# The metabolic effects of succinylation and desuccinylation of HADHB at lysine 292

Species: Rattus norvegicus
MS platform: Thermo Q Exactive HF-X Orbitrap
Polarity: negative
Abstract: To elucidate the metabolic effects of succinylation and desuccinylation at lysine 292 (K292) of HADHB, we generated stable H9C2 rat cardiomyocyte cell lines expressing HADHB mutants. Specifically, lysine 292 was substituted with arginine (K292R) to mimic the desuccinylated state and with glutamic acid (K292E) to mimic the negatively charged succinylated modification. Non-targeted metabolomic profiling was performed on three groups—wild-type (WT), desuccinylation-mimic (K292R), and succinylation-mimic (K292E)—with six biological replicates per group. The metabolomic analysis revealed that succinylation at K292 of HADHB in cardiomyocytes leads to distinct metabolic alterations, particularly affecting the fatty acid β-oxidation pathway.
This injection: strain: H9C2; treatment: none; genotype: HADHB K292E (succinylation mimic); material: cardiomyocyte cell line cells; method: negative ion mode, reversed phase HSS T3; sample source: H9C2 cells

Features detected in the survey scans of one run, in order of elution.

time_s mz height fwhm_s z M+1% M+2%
200 923.4901 7.2e5 4 - - -
200 121.0380 5.8e5 20 - - -
200 232.0833 5.1e5 7 - - -
201 674.3495 1.3e6 5 - - -
201 573.1096 5.0e5 7 - - -
201 291.0482 4.8e5 5 - - -
201 268.1168 4.7e5 6 - - -
201 243.0325 4.6e5 4 - - -
201 549.2406 4.6e5 4 - - -
202 391.5705 2.1e6 11 2 39 -
202 193.0065 1.2e6 4 - - -
202 717.4121 1.1e6 5 2 74 -
202 751.8234 7.3e5 5 2 91 -
202 735.4008 7.0e5 4 - - -
202 143.0203 6.8e5 11 - - -
202 136.8617 6.1e5 50 - - -
202 222.0895 5.7e5 4 - - -
202 403.1453 4.9e5 4 - - -
202 410.5635 2.3e6 17 1 16 -
202 525.2768 8.9e5 5 - - -
202 153.0186 8.6e5 11 - - -
202 468.1440 8.3e5 5 - - -
202 100.0030 5.1e5 21 - - -
203 172.0970 2.4e6 14 - - -
203 133.0497 5.4e5 44 - - -
203 500.2335 5.4e5 4 - - -
203 96.9624 5.0e5 5 - - -
204 561.3134 1.2e6 5 - - -
204 494.2232 4.5e5 7 - - -
205 467.2055 3.3e6 5 1 28 35
205 431.2277 2.5e6 5 1 27 -
205 379.0836 1.5e6 10 2 40 -
205 731.4145 1.0e6 5 2 74 -
205 795.4385 7.1e5 5 - - -
205 225.9669 6.1e5 8 - - -
205 759.1805 5.0e5 10 - - -
205 339.0684 4.9e5 8 - - -
205 516.1138 9.3e5 9 - - -
205 491.2521 7.4e5 6 - - -
205 418.1644 5.0e5 9 - - -
206 372.0871 4.8e6 5 - - -
206 202.1072 2.5e6 10 - - -
206 394.0697 2.4e6 5 - - -
206 416.0528 1.3e6 5 - - -
206 310.0882 8.4e5 5 - - -
206 378.0953 8.2e5 5 - - -
206 354.0510 7.9e5 6 - - -
206 252.1028 7.8e5 5 - - -
206 138.0550 6.4e5 11 - - -
206 332.0695 6.0e5 5 - - -
206 537.2660 4.9e5 7 - - -
207 436.1214 1.5e6 11 - - -
207 321.0945 1.1e6 6 - - -
207 678.8453 8.4e5 5 - - -
207 715.8462 8.2e5 3 - - -
207 364.0072 5.4e5 3 - - -
207 282.2515 5.0e5 53 - - -
208 811.3778 1.0e6 4 - - -
208 435.2248 7.9e5 5 - - -
208 176.0919 4.8e5 36 - - -
208 462.1895 2.2e6 11 - - -
208 390.1685 8.4e5 7 - - -
208 527.2739 7.3e5 5 - - -
208 229.0539 5.9e5 10 - - -
208 181.0088 5.3e5 30 - - -
209 364.1863 1.6e6 5 - - -
209 348.1919 9.4e5 6 - - -
209 330.2032 4.7e5 3 - - -
209 205.0861 4.6e5 8 - - -
210 179.0341 1.3e6 43 - - -
210 797.4303 1.3e6 7 2 87 -
210 385.1294 1.2e6 5 - - -
210 508.1391 9.4e5 10 - - -
210 567.2196 6.7e5 8 - - -
210 632.3265 6.6e5 4 - - -
210 366.1788 5.5e5 6 - - -
210 456.0904 4.7e5 5 - - -
210 288.0904 4.5e5 5 - - -
210 213.1491 4.5e5 28 - - -
211 439.0767 2.2e6 7 1 26 -
211 117.0336 5.1e5 9 - - -
211 550.2369 5.1e5 4 - - -
211 230.1372 3.3e6 10 - - -
211 638.3178 1.9e6 6 2 69 -
211 329.0946 1.7e6 10 - - -
211 863.4675 1.6e6 6 1 54 -
211 863.9586 1.5e6 4 2 56 -
211 471.0604 1.5e6 9 - - -
211 288.1270 1.4e6 5 - - -
211 352.1047 1.4e6 10 - - -
211 409.0587 1.2e6 11 - - -
211 245.0481 1.0e6 14 - - -
211 164.0346 9.5e5 11 - - -
211 787.4201 8.9e5 4 2 53 -
211 463.1931 6.4e5 9 - - -
211 621.2341 6.4e5 6 - - -
211 301.0474 5.5e5 12 - - -
211 605.3390 5.2e5 3 - - -
211 450.0802 4.8e5 14 - - -
211 768.9180 4.7e5 6 - - -
212 706.3903 1.7e6 7 2 105 -
212 706.3198 9.0e5 8 2 60 -
212 564.3013 8.0e5 6 - - -
212 387.0779 7.8e5 10 - - -
212 431.0409 7.0e5 10 - - -
212 586.2104 5.3e5 4 - - -
213 199.0967 4.8e6 8 1 10 -
213 602.7974 2.5e6 5 2 51 -
213 775.4275 1.2e6 5 2 92 -
213 979.7602 6.3e5 6 - - -
213 784.1445 4.6e5 8 - - -
214 449.0776 3.0e6 8 - - -
214 127.0754 2.8e6 9 - - -
214 273.1245 2.4e6 8 - - -
214 547.7924 1.1e6 4 - - -
214 76.7770 7.9e5 10 - - -
214 703.2065 5.2e5 5 - - -
214 211.1332 5.1e5 65 - - -
214 373.0826 4.5e6 9 1 19 -
214 179.0696 1.5e6 7 - - -
214 455.0929 8.5e5 10 - - -
214 350.1847 8.4e5 5 - - -
214 411.0611 8.4e5 14 - - -
214 137.0707 8.2e5 10 - - -
214 255.0524 7.4e5 8 - - -
214 707.3991 6.9e5 7 - - -
214 365.0692 5.1e5 11 - - -
214 76.7796 5.0e5 12 - - -
214 413.2770 4.7e5 4 - - -
215 314.2087 7.6e5 5 - - -
215 357.1206 7.0e5 6 - - -
215 437.2162 6.0e5 5 - - -
215 414.0791 5.8e5 5 - - -
215 493.0421 5.3e5 10 - - -
215 151.0756 4.7e5 11 - - -
216 585.7543 1.4e6 5 2 57 -
216 206.0816 1.2e6 6 - - -
216 195.0641 1.2e6 12 - - -
216 307.1662 9.8e5 5 - - -
216 111.0803 9.7e5 7 - - -
216 504.2028 9.3e5 10 - - -
216 878.4104 8.5e5 6 - - -
217 145.0862 2.9e6 7 - - -
217 109.0396 1.2e6 3 - - -
217 154.0914 3.9e6 8 1 11 -
217 198.0815 1.7e6 8 - - -
217 270.1168 9.6e5 10 1 31 -
217 642.2913 9.0e5 6 2 67 -
218 165.0544 2.1e6 8 - - -
218 119.0380 6.2e5 7 - - -
218 202.0532 5.2e5 6 - - -
218 493.2658 5.1e5 6 - - -
218 671.3505 4.5e5 3 - - -
219 653.3641 8.3e5 5 2 83 -
219 144.0737 7.5e5 31 - - -
219 253.0746 5.0e5 17 - - -
219 639.3315 4.9e5 4 - - -
220 236.0921 2.2e6 7 - - -
220 317.1171 1.4e6 5 - - -
220 558.1215 6.4e5 7 - - -
220 434.1599 4.2e6 5 1 21 -
220 225.0074 1.3e6 6 - - -
220 745.3488 6.3e5 5 - - -
220 292.0949 5.7e5 8 - - -
220 412.0671 4.8e5 6 - - -
220 456.1419 4.8e5 4 - - -
221 135.0442 5.3e6 7 1 8 -
221 120.0446 2.3e6 5 - - -
221 153.0299 8.1e5 6 - - -
221 360.1590 7.8e5 7 - - -
221 681.8740 7.0e5 4 2 62 -
221 394.1109 6.2e5 5 - - -
221 245.1388 4.6e5 11 - - -
222 241.1059 1.4e6 6 - - -
222 96.9772 7.7e5 5 - - -
223 792.9051 8.9e5 7 2 120 -
223 892.3509 1.7e6 6 1 47 22
223 500.1140 8.8e5 13 - - -
223 510.3283 7.6e5 5 - - -
224 445.6740 2.9e6 6 2 44 -
224 136.0156 1.9e6 5 - - -
224 438.1339 8.4e5 7 - - -
224 119.0491 5.6e5 17 - - -
225 187.0062 2.4e6 9 - - -
225 207.0111 1.4e6 10 - - -
225 627.3317 9.6e5 5 - - -
225 621.8248 7.9e5 5 2 74 -
226 476.1683 1.1e6 8 - - -
226 136.0394 7.6e5 8 - - -
226 106.0400 7.6e5 14 - - -
227 202.0902 2.1e6 5 1 17 -
227 513.1558 1.5e6 9 1 27 -
228 631.2692 1.3e6 5 2 67 -
228 146.0239 9.2e5 10 - - -
228 120.0446 5.0e5 5 - - -
229 93.0336 4.0e6 6 - - -
229 228.0690 1.4e6 8 - - -
229 255.0088 9.0e5 5 - - -
229 250.1441 8.6e5 46 - - -
229 167.0704 7.5e5 24 - - -
229 480.1467 6.4e5 5 - - -
229 204.0661 6.1e5 7 - - -
229 181.0504 5.6e5 12 - - -
229 653.2292 5.5e5 8 - - -
229 177.0549 1.4e6 7 - - -
229 367.1731 7.2e5 4 - - -
230 688.6044 3.2e6 5 3 72 -
230 408.1230 5.1e5 11 - - -
230 374.1758 4.5e5 5 - - -
231 424.1540 1.7e6 7 1 26 -
231 193.0861 9.5e5 11 - - -
231 96.9624 5.4e5 6 - - -
232 288.1270 2.5e6 5 1 18 -
232 211.0965 1.0e6 23 - - -
232 336.0362 5.5e5 8 - - -
232 565.2596 5.0e5 5 - - -
232 310.1100 4.5e5 5 - - -
233 337.0788 7.2e5 5 - - -
233 229.1080 5.8e5 35 - - -
233 126.0299 4.6e5 50 - - -
233 123.0440 1.5e6 7 - - -
233 149.0959 6.1e5 7 - - -
234 145.0862 2.5e6 9 - - -
234 473.1638 8.0e5 5 - - -
234 261.1349 7.5e5 7 - - -
234 213.1856 6.3e5 53 - - -
234 197.0811 6.3e5 25 - - -
234 200.1278 6.1e5 5 - - -
234 154.0135 5.1e5 11 - - -
235 131.0705 4.0e6 8 - - -
235 549.7938 4.8e5 7 - - -
235 371.0599 2.5e6 9 1 19 10
235 239.0909 1.0e6 11 - - -
235 388.1530 9.0e5 14 - - -
235 183.0652 7.3e5 8 - - -
235 201.0245 5.1e5 26 - - -
235 187.0606 4.6e5 29 - - -
236 494.1640 1.9e6 6 1 21 -
236 324.0920 8.9e5 6 - - -
236 227.0915 5.7e5 23 - - -
236 144.9906 5.5e5 56 - - -
236 345.0854 5.1e5 8 - - -
237 343.0873 1.9e6 6 - - -
237 158.0895 1.6e6 22 - - -
237 405.0881 1.2e6 5 - - -
237 389.1157 9.5e5 6 - - -
237 201.1130 9.1e5 26 - - -
237 365.0710 9.1e5 8 - - -
237 266.0870 8.6e5 12 - - -
237 427.0711 5.9e5 6 - - -
237 393.2017 5.4e5 3 - - -
237 451.0253 4.9e5 7 - - -
238 871.9336 2.3e6 5 2 79 -
238 375.0309 1.8e6 10 - - -
238 470.1577 1.8e6 7 1 28 -
238 411.0058 1.4e6 9 1 25 -
238 432.1806 1.4e6 7 - - -
238 473.0051 1.1e6 8 - - -
238 502.2333 1.0e6 7 - - -
238 231.1239 8.1e5 7 - - -
238 217.1071 6.7e5 17 - - -
238 362.1061 5.6e5 6 - - -
238 88.2611 5.6e5 8 - - -
238 134.0240 5.4e5 8 - - -
238 667.2425 4.8e5 4 - - -
238 197.8076 4.7e5 26 - - -
238 667.8165 4.5e5 5 - - -
238 233.0924 4.5e5 5 - - -
239 237.0759 3.9e6 8 1 14 -
239 530.1253 1.0e6 6 - - -
239 185.1542 9.1e5 115 - - -
239 518.2158 8.3e5 10 - - -
239 188.1075 8.2e5 11 - - -
239 644.8160 7.7e5 4 2 87 -
239 175.0968 6.0e5 14 - - -
239 570.1605 5.6e5 3 - - -
239 435.0501 5.3e5 8 - - -
239 179.0697 1.3e6 8 - - -
239 667.3171 1.1e6 5 - - -
239 141.0910 7.3e5 11 - - -
239 225.1124 6.8e5 27 - - -
240 542.1252 9.7e5 5 - - -
240 165.9961 8.6e5 9 - - -
240 112.9982 5.7e5 39 - - -
240 225.0073 5.5e5 10 - - -
240 299.0056 4.5e5 38 - - -
241 303.1381 1.5e6 5 - - -
241 255.0869 7.6e5 7 - - -
241 192.9578 7.3e5 8 - - -
241 413.0039 5.6e5 7 - - -
241 376.0330 4.8e5 7 - - -
242 313.0942 4.1e6 4 1 16 -
242 217.0023 2.4e6 74 - - -
242 155.0010 1.6e6 82 - - -
242 129.0909 1.0e6 89 - - -
242 121.0384 5.4e5 29 - - -
242 242.1756 5.1e5 33 - - -
242 139.0754 4.7e5 37 - - -
242 333.1113 2.7e6 8 1 23 36
242 628.3429 1.2e6 7 2 69 -
242 269.2488 1.1e6 124 - - -
242 94.9798 5.6e5 32 - - -
243 357.1548 3.1e6 7 - - -
243 83.0242 1.4e6 4 - - -
243 638.2743 9.3e5 5 - - -
243 146.9649 5.0e5 17 - - -
244 891.8650 1.6e6 4 2 86 -
244 189.1126 1.5e6 9 - - -
244 602.7968 7.4e5 4 - - -
244 508.1450 6.2e5 4 - - -
244 372.1483 4.5e5 11 - - -
245 97.0648 1.1e6 6 - - -
245 315.1753 7.7e5 4 - - -
245 294.4803 6.6e5 5 - - -
245 358.1393 5.2e5 5 - - -
246 300.9713 3.0e6 5 - - -
246 492.9906 1.8e6 4 - - -
246 360.9922 1.8e6 4 - - -
246 382.9752 1.7e6 4 - - -
246 466.1315 1.6e6 4 - - -
246 316.9628 1.4e6 3 - - -
246 297.0003 1.4e6 6 - - -
246 249.9870 1.2e6 4 - - -
246 147.0437 1.1e6 4 - - -
246 398.9480 1.1e6 4 - - -
246 336.9493 1.1e6 4 - - -
246 256.9819 9.4e5 4 - - -
246 78.9609 4.6e5 4 - - -
247 266.9892 5.8e6 6 - - -
247 317.0017 5.7e6 5 - - -
247 376.9655 5.7e6 6 1 14 -
247 292.9595 5.0e6 5 - - -
247 314.9662 3.2e6 7 - - -
247 558.9862 3.2e6 5 - - -
247 354.9584 2.4e6 7 - - -
247 294.9552 2.3e6 5 - - -
247 90.0337 1.9e6 7 - - -
247 250.9954 1.3e6 4 - - -
247 219.0225 1.1e6 4 - - -
247 172.1417 8.9e5 20 - - -
248 248.9791 2.2e6 7 - - -
248 323.0740 2.0e6 3 - - -
248 199.1330 1.2e6 129 - - -
248 299.0301 1.1e6 3 - - -
248 240.0425 5.4e6 5 - - -
248 203.0141 3.1e6 6 - - -
248 239.0594 2.8e6 5 - - -
248 878.9391 2.2e6 7 2 99 -
248 242.0391 1.6e6 4 - - -
249 353.1148 3.7e6 5 - - -
249 223.0740 3.0e6 5 - - -
249 542.1250 2.4e6 4 - - -
249 285.0740 2.4e6 8 - - -
249 297.1452 2.3e6 4 - - -
250 298.1476 2.1e6 4 - - -
250 169.0857 4.2e6 46 - - -
250 384.0494 4.1e6 4 - - -
250 408.1269 1.6e6 4 - - -
250 96.9633 1.5e6 10 - - -
251 98.0650 4.8e6 5 - - -
251 224.0376 2.8e6 7 - - -
251 125.6898 2.6e6 7 - - -
251 238.0742 2.5e6 7 - - -
251 134.8641 2.4e6 12 - - -
251 291.0840 1.5e6 4 - - -
251 85.0283 1.4e6 10 - - -
252 144.0439 4.3e6 5 - - -
252 186.0159 3.8e6 7 - - -
252 486.1374 3.7e6 5 - - -
252 82.0697 3.7e6 6 - - -
252 274.1042 3.3e6 5 - - -
252 93.0334 1.7e6 5 - - -
253 887.8886 3.2e6 4 2 103 -
253 163.0392 2.0e6 23 - - -
253 357.1134 1.9e6 4 - - -
253 142.0500 1.3e6 153 - - -
253 234.9852 1.3e6 6 - - -
253 179.0703 2.1e6 9 - - -
253 124.0473 1.9e6 5 - - -
253 268.0414 1.7e6 8 - - -
254 372.1481 1.1e6 7 - - -
254 284.0494 9.3e5 7 - - -
255 203.0312 5.2e6 7 - - -
255 414.1324 3.1e6 8 - - -
255 178.9869 2.1e6 6 - - -
255 140.0107 1.0e6 28 - - -
256 175.0961 2.4e6 6 - - -
256 276.9737 2.2e6 5 - - -
256 542.1250 2.0e6 5 - - -
256 247.0600 1.5e6 8 - - -
256 240.9874 1.1e6 7 - - -
256 241.1078 8.1e5 17 - - -
256 302.1432 3.0e6 4 - - -
256 288.1273 2.8e6 4 - - -
256 131.0703 1.4e6 13 - - -
256 374.1738 9.4e5 4 - - -
256 542.7488 7.8e5 4 - - -
257 162.8927 6.1e5 14 - - -
258 233.0847 1.0e6 7 - - -
258 149.0458 9.3e5 17 - - -
